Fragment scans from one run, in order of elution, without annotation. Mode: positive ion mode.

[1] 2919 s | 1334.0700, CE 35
m/z = 653.551, 790.168, 808.918, 909.581, 1068.449, 1084.658, 1089.645, 1158.730, 1169.684, 1223.053, 1232.495, 1234.051, 1257.017, 1288.494, 1315.444, 1316.175
Height = 29, 7, 38, 19, 8, 6, 5, 30, 7, 15, 12, 19, 14, 10, 100, 6

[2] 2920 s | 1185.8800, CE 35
m/z = 364.152, 441.209, 586.155, 626.554, 685.660, 848.979, 880.841, 984.243, 1019.727, 1042.402, 1044.891, 1065.391, 1071.214, 1073.420, 1086.556, 1095.372, 1096.059, 1098.961, 1118.567, 1119.729, 1121.720, 1134.170, 1135.987, 1138.040, 1149.745, 1150.964, 1151.882, 1152.744, 1157.879, 1158.592, 1159.526, 1160.979, 1162.677, 1164.021, 1167.185, 1169.259
Height = 15, 5, 14, 8, 8, 15, 9, 7, 6, 15, 7, 42, 6, 10, 6, 8, 5, 5, 7, 6, 7, 5, 26, 9, 100, 22, 47, 9, 27, 35, 33, 31, 6, 13, 10, 8

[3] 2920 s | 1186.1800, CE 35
m/z = 632.433, 770.814, 782.207, 859.635, 933.587, 940.458, 991.023, 1056.721, 1069.546, 1120.314, 1141.765, 1156.676, 1161.734, 1166.042
Height = 82, 16, 15, 9, 38, 31, 93, 43, 25, 100, 91, 63, 15, 63

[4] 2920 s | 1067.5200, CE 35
m/z = 288.840, 308.092, 436.497, 515.863, 584.349, 624.279, 630.305, 655.641, 705.598, 749.436, 750.509, 761.422, 806.621, 812.627, 825.443, 841.583, 856.423, 863.500, 864.360, 888.467, 909.718, 926.763, 930.258, 945.236, 954.467, 1009.268, 1010.217, 1019.512, 1030.169, 1031.176, 1031.778, 1038.044, 1048.335, 1049.720, 1050.591
Height = 25, 14, 24, 43, 21, 15, 15, 31, 65, 38, 29, 22, 46, 12, 53, 30, 69, 20, 10, 23, 13, 39, 40, 49, 19, 81, 26, 12, 10, 100, 51, 27, 23, 11, 18

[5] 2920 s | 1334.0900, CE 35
m/z = 421.118, 882.647, 944.555, 986.680, 1037.089, 1065.918, 1076.812, 1087.475, 1088.949, 1123.419, 1127.487, 1133.617, 1136.764, 1152.113, 1176.944, 1222.939, 1251.002, 1277.132, 1288.938, 1290.796, 1304.006, 1315.948
Height = 5, 21, 8, 5, 10, 56, 16, 15, 15, 6, 26, 5, 13, 8, 8, 15, 23, 10, 16, 100, 5, 53

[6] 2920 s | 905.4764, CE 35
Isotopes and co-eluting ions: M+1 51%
m/z = 491.323, 492.293, 571.393, 735.389, 736.428, 737.402, 740.421, 741.421, 742.416
Height = 9, 11, 5, 22, 100, 36, 6, 29, 11

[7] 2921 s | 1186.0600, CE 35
m/z = 377.311, 527.447, 603.512, 741.950, 742.920, 752.372, 781.420, 847.876, 848.987, 943.786, 957.881, 974.768, 975.877, 1036.093, 1037.209, 1054.691, 1084.976, 1094.868, 1137.318, 1147.940, 1152.200, 1157.624, 1158.698, 1167.511, 1168.714
Height = 21, 12, 27, 31, 10, 28, 11, 18, 77, 18, 23, 21, 34, 19, 16, 19, 89, 18, 100, 28, 24, 52, 27, 27, 10

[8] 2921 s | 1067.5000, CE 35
m/z = 460.772, 471.003, 538.567, 555.321, 602.944, 637.395, 644.137, 645.609, 651.441, 653.798, 656.425, 705.568, 732.885, 740.326, 765.885, 781.299, 806.828, 824.372, 841.626, 855.787, 871.534, 912.114, 916.722, 939.196, 954.449, 962.438, 981.655, 989.248, 991.300, 1031.388, 1038.458, 1048.467, 1049.670, 1050.796
Height = 10, 14, 18, 37, 12, 6, 14, 72, 35, 57, 9, 19, 37, 21, 36, 19, 17, 45, 43, 100, 13, 34, 45, 24, 14, 19, 22, 33, 26, 17, 7, 62, 58, 97

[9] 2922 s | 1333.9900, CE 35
m/z = 572.630, 624.665, 627.413, 654.483, 732.629, 800.522, 900.069, 928.869, 955.438, 1030.027, 1030.654, 1056.462, 1085.672, 1096.872, 1120.084, 1144.446, 1181.365, 1186.719, 1203.577, 1244.924, 1267.128, 1298.429, 1299.089, 1302.656, 1314.594, 1315.615, 1317.156
Height = 5, 10, 17, 35, 22, 22, 36, 20, 9, 26, 19, 17, 23, 12, 22, 30, 41, 11, 87, 14, 23, 100, 34, 26, 17, 30, 18

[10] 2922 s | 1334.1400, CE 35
m/z = 404.960, 441.041, 670.384, 849.997, 919.222, 1018.924, 1034.866, 1123.115, 1151.818, 1159.988, 1179.389, 1204.039, 1232.868, 1233.938, 1276.467, 1278.978, 1305.381, 1315.558
Height = 9, 5, 12, 12, 20, 15, 6, 26, 40, 14, 7, 31, 41, 27, 30, 55, 26, 100

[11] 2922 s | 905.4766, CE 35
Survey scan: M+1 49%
m/z = 491.332, 492.334, 493.397, 571.343, 735.615, 736.467, 737.455, 740.414, 741.395, 742.476
Height = 12, 12, 6, 5, 33, 100, 89, 8, 34, 26

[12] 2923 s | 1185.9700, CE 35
m/z = 489.264, 629.709, 657.478, 665.715, 672.378, 673.412, 680.875, 707.916, 713.459, 731.507, 848.962, 862.621, 924.829, 958.488, 983.645, 986.797, 1042.362, 1069.320, 1090.375, 1097.277, 1140.191, 1147.593, 1150.805, 1151.799, 1159.946, 1169.130
Height = 10, 6, 12, 12, 4, 33, 9, 4, 7, 8, 5, 13, 6, 7, 9, 22, 12, 62, 16, 94, 18, 13, 9, 34, 100, 18

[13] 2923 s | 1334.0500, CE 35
m/z = 451.499, 911.731, 936.799, 1098.415, 1179.823, 1204.266, 1220.053, 1231.351, 1233.984, 1234.749, 1273.358, 1295.720, 1300.290, 1311.510, 1315.826
Height = 37, 18, 16, 51, 97, 30, 24, 9, 58, 12, 40, 100, 96, 77, 37

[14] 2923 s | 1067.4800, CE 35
m/z = 355.281, 448.776, 541.592, 561.375, 566.514, 568.116, 667.574, 710.336, 714.298, 725.702, 726.609, 740.482, 742.806, 753.708, 767.423, 823.298, 839.404, 851.454, 852.693, 901.512, 935.552, 956.815, 962.335, 996.822, 1010.274, 1014.928, 1018.037, 1038.475, 1039.947, 1048.776, 1049.694
Height = 34, 23, 12, 37, 54, 40, 42, 26, 21, 48, 39, 54, 20, 45, 24, 18, 23, 34, 29, 38, 92, 29, 56, 79, 100, 43, 64, 18, 22, 31, 42

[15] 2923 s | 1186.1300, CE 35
m/z = 439.427, 443.018, 563.480, 685.702, 724.693, 899.740, 917.611, 935.239, 1017.720, 1021.952, 1037.683, 1057.928, 1096.111, 1158.826, 1161.245, 1167.836
Height = 8, 15, 23, 16, 20, 14, 12, 15, 25, 15, 9, 10, 12, 35, 100, 21

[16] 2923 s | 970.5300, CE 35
m/z = 366.098, 474.328, 485.495, 495.365, 608.726, 625.544, 658.648, 672.423, 686.472, 690.013, 701.653, 716.245, 723.834, 726.576, 739.619, 742.437, 767.935, 787.559, 810.248, 824.355, 839.434, 855.302, 872.031, 881.868, 888.074, 914.145, 917.424, 925.429, 933.462, 942.700, 950.291, 951.255, 952.630, 953.622, 956.190, 960.050
Height = 17, 15, 11, 10, 11, 24, 33, 21, 9, 15, 22, 10, 28, 19, 15, 16, 10, 36, 31, 10, 17, 32, 11, 19, 16, 77, 14, 42, 13, 13, 100, 25, 49, 30, 90, 13

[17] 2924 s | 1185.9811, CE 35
m/z = 367.104, 652.457, 684.396, 839.578, 884.576, 899.500, 917.546, 951.443, 975.635, 1008.352, 1034.908, 1036.950, 1047.677, 1057.376, 1065.234, 1072.213, 1134.895, 1141.664, 1145.504, 1149.099, 1151.023, 1153.747, 1157.589, 1160.387, 1166.436, 1168.193, 1169.468, 1174.880
Height = 6, 4, 9, 7, 18, 16, 12, 12, 6, 31, 18, 19, 9, 4, 69, 17, 26, 9, 45, 95, 100, 32, 61, 11, 99, 38, 18, 10

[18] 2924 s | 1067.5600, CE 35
m/z = 375.156, 437.173, 491.466, 597.316, 617.244, 618.263, 630.495, 635.402, 706.584, 822.345, 824.826, 932.460, 969.902, 975.441, 1010.858, 1015.486, 1021.955, 1039.848, 1040.629, 1041.823, 1048.964, 1049.965
Height = 37, 10, 8, 36, 20, 14, 16, 20, 9, 18, 20, 18, 16, 13, 100, 22, 5, 9, 23, 8, 8, 86

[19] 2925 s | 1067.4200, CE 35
m/z = 391.884, 412.431, 467.461, 516.174, 535.215, 595.612, 596.907, 601.387, 609.275, 610.466, 640.556, 662.307, 664.112, 673.440, 684.477, 685.629, 697.339, 708.462, 731.356, 749.089, 767.361, 798.656, 811.588, 835.900, 870.518, 937.685, 997.724, 1005.918, 1039.765, 1048.620, 1049.587
Height = 37, 100, 45, 13, 19, 35, 17, 13, 21, 95, 21, 29, 13, 82, 8, 20, 58, 27, 18, 20, 10, 15, 18, 24, 87, 7, 17, 14, 9, 75, 65

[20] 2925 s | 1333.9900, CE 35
m/z = 467.431, 528.070, 821.609, 878.659, 935.687, 937.003, 941.441, 978.002, 1014.698, 1025.414, 1037.633, 1052.106, 1067.202, 1079.747, 1098.984, 1104.333, 1122.971, 1135.883, 1229.291, 1274.862, 1312.435, 1315.251
Height = 27, 33, 10, 11, 38, 8, 7, 24, 46, 6, 30, 16, 39, 13, 12, 20, 18, 4, 34, 100, 19, 16

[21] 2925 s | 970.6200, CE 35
m/z = 616.052, 655.582, 672.666, 731.554, 749.686, 770.518, 779.538, 787.624, 788.557, 795.806, 803.716, 819.578, 820.405, 856.633, 857.711, 864.584, 867.684, 892.478, 895.706, 900.936, 911.122, 912.057, 918.233, 918.971, 920.484, 924.207, 926.003, 927.357, 929.154, 934.064, 937.040, 939.437, 948.054, 949.056, 950.877, 953.744
Height = 8, 7, 16, 9, 16, 28, 16, 10, 9, 18, 29, 26, 12, 45, 13, 7, 44, 9, 22, 35, 11, 32, 59, 10, 21, 26, 9, 8, 30, 25, 11, 100, 67, 29, 44, 52

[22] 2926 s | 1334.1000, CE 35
m/z = 414.060, 517.234, 538.001, 768.759, 923.411, 1061.478, 1122.546, 1133.952, 1280.991, 1288.000, 1289.505, 1298.707, 1306.183, 1309.242
Height = 18, 15, 10, 27, 22, 32, 35, 19, 31, 15, 28, 25, 100, 39

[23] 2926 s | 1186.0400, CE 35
m/z = 353.268, 420.417, 423.211, 528.765, 610.140, 617.340, 624.326, 626.402, 661.728, 685.333, 819.516, 868.415, 886.887, 941.333, 975.470, 1034.595, 1055.390, 1056.267, 1061.093, 1064.980, 1066.049, 1071.680, 1095.847, 1108.625, 1118.764, 1139.245, 1149.227, 1157.514, 1160.120, 1161.299, 1165.482, 1167.997, 1168.715
Height = 12, 19, 5, 5, 23, 5, 9, 8, 9, 9, 16, 23, 7, 15, 15, 26, 5, 8, 13, 48, 15, 6, 5, 30, 55, 7, 5, 15, 100, 14, 25, 10, 12

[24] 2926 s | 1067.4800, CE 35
m/z = 507.991, 510.162, 521.602, 642.658, 671.686, 701.556, 718.680, 758.909, 783.496, 822.739, 834.563, 856.590, 865.838, 877.899, 918.438, 962.070, 968.783, 975.609, 1011.592, 1014.814, 1030.639, 1033.515, 1039.596, 1050.069, 1050.892
Height = 15, 26, 9, 39, 20, 33, 45, 22, 15, 12, 59, 32, 36, 20, 66, 100, 49, 54, 15, 36, 21, 21, 48, 58, 33

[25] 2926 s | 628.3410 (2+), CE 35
m/z = 475.260, 553.809, 603.373, 653.533, 781.460, 1106.544
Height = 47, 12, 12, 15, 100, 21

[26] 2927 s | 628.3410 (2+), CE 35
m/z = 475.269, 553.799, 603.321, 653.452, 781.498, 782.589, 1007.495, 1106.531, 1107.543
Height = 58, 11, 13, 16, 100, 11, 6, 23, 4

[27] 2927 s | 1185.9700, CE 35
m/z = 567.543, 576.454, 625.381, 634.026, 706.586, 711.540, 754.117, 821.589, 871.343, 898.957, 933.116, 991.576, 1017.542, 1056.184, 1060.958, 1064.972, 1072.936, 1076.737, 1094.728, 1097.217, 1097.894, 1103.574, 1121.293, 1124.880, 1133.897, 1135.865, 1147.552, 1148.627, 1149.959, 1150.569, 1151.807, 1152.617, 1157.705, 1158.880, 1161.075, 1167.450
Height = 5, 7, 9, 5, 6, 9, 14, 7, 13, 5, 7, 9, 9, 14, 19, 35, 7, 7, 5, 9, 12, 7, 26, 5, 21, 27, 5, 15, 54, 8, 40, 10, 19, 100, 23, 7

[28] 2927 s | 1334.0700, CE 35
m/z = 529.994, 615.480, 645.017, 680.325, 710.276, 750.014, 783.709, 830.562, 910.546, 1116.524, 1139.351, 1202.735, 1203.575, 1205.531, 1234.371, 1280.583, 1302.307, 1306.793, 1314.819, 1315.748, 1316.440, 1317.381
Height = 43, 17, 56, 10, 8, 34, 68, 41, 23, 25, 81, 75, 48, 31, 25, 100, 8, 29, 14, 57, 10, 27

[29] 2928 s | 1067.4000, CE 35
m/z = 452.371, 466.417, 497.423, 611.301, 616.408, 636.258, 678.946, 679.687, 709.463, 710.391, 822.600, 835.489, 837.539, 842.991, 871.522, 900.340, 913.733, 938.611, 985.284, 989.497, 996.297, 1005.074, 1010.361, 1022.948, 1038.768, 1048.474, 1049.831, 1050.432, 1052.674
Height = 36, 22, 54, 24, 23, 29, 19, 58, 26, 20, 21, 27, 9, 15, 18, 53, 16, 54, 99, 33, 34, 21, 45, 20, 47, 44, 100, 21, 78

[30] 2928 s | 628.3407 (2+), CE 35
m/z = 475.347, 553.882, 603.412, 653.519, 781.467, 1007.567, 1106.692
Height = 50, 8, 12, 13, 100, 4, 20

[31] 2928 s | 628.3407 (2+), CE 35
m/z = 475.270, 553.844, 603.333, 653.411, 781.466, 782.481, 1007.496, 1106.529
Height = 55, 12, 12, 14, 100, 12, 6, 26

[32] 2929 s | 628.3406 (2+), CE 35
m/z = 475.246, 553.782, 603.330, 653.495, 781.477, 1007.566, 1106.620
Height = 52, 7, 13, 16, 100, 6, 26

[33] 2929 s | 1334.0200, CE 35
m/z = 441.164, 604.894, 623.189, 673.065, 732.458, 776.570, 847.910, 882.583, 1075.500, 1088.339, 1105.171, 1179.057, 1203.634, 1204.751, 1235.689, 1248.787, 1265.263, 1315.911
Height = 15, 39, 53, 63, 34, 46, 22, 74, 19, 54, 92, 47, 64, 100, 17, 24, 22, 28

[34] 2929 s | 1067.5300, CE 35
m/z = 312.722, 398.416, 467.713, 474.052, 475.513, 484.020, 526.482, 534.358, 598.905, 627.491, 662.523, 675.245, 724.558, 760.915, 764.622, 812.399, 818.730, 824.380, 825.521, 863.443, 893.882, 937.295, 957.806, 1005.872, 1038.545, 1050.864
Height = 97, 21, 17, 93, 10, 21, 30, 31, 22, 80, 19, 21, 29, 21, 22, 29, 36, 41, 53, 90, 29, 100, 67, 32, 42, 60

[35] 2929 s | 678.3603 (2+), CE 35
m/z = 491.310, 546.398, 550.419, 581.887, 595.888, 621.509, 735.405, 806.464, 865.541, 1091.604, 1190.795
Height = 15, 5, 9, 6, 100, 28, 22, 8, 42, 14, 5

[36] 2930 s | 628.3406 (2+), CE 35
m/z = 475.239, 553.834, 603.403, 653.426, 781.498, 782.490, 1007.513, 1106.586
Height = 55, 11, 14, 13, 100, 13, 5, 22

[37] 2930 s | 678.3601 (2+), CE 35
m/z = 491.278, 546.380, 550.424, 581.952, 595.867, 596.660, 621.448, 735.387, 806.432, 865.548, 1091.602
Height = 19, 5, 12, 7, 100, 5, 28, 24, 10, 42, 15

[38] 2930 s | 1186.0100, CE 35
m/z = 529.902, 694.835, 742.502, 782.487, 943.530, 976.871, 991.964, 1003.803, 1013.348, 1021.034, 1028.285, 1060.568, 1061.272, 1063.473, 1064.733, 1069.768, 1077.254, 1081.756, 1083.322, 1088.427, 1099.937, 1115.875, 1128.795, 1129.430, 1133.508, 1140.733, 1145.588, 1147.854, 1149.712, 1152.028, 1153.973, 1157.808, 1159.911, 1161.822, 1169.780, 1171.374
Height = 30, 17, 18, 16, 16, 21, 16, 59, 23, 18, 40, 45, 50, 18, 84, 27, 36, 42, 87, 21, 25, 23, 19, 27, 97, 50, 24, 82, 100, 99, 44, 39, 26, 30, 30, 49

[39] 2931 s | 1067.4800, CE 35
m/z = 492.167, 506.326, 515.757, 529.348, 597.321, 726.356, 755.480, 764.673, 847.336, 851.375, 873.037, 935.626, 942.174, 950.103, 954.217, 967.504, 986.761, 1021.438, 1023.729, 1032.371, 1038.651, 1049.560
Height = 12, 9, 39, 13, 7, 6, 5, 7, 5, 41, 26, 16, 20, 7, 6, 5, 18, 6, 8, 9, 15, 100

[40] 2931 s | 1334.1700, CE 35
m/z = 799.513, 818.417, 887.693, 891.837, 1011.736, 1060.911, 1064.542, 1088.359, 1094.661, 1151.699, 1152.649, 1176.803, 1180.287, 1196.108, 1203.664, 1206.952, 1214.759, 1232.537, 1234.096, 1237.749, 1239.271, 1243.632, 1247.798, 1256.543, 1261.989, 1264.749, 1278.522, 1279.233, 1296.931, 1298.544, 1301.966, 1304.844, 1306.920, 1315.406, 1316.108, 1316.961
Height = 13, 9, 11, 12, 12, 10, 46, 12, 19, 29, 17, 9, 31, 14, 13, 11, 12, 25, 14, 18, 14, 10, 22, 36, 29, 9, 20, 33, 24, 33, 23, 97, 24, 100, 9, 9

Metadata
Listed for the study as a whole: food metagenome, blank sample
Acquired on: LTQ-FT (Thermo Fisher Scientific)
This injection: organism: food metagenome; food: Cheeses (processed)
Project: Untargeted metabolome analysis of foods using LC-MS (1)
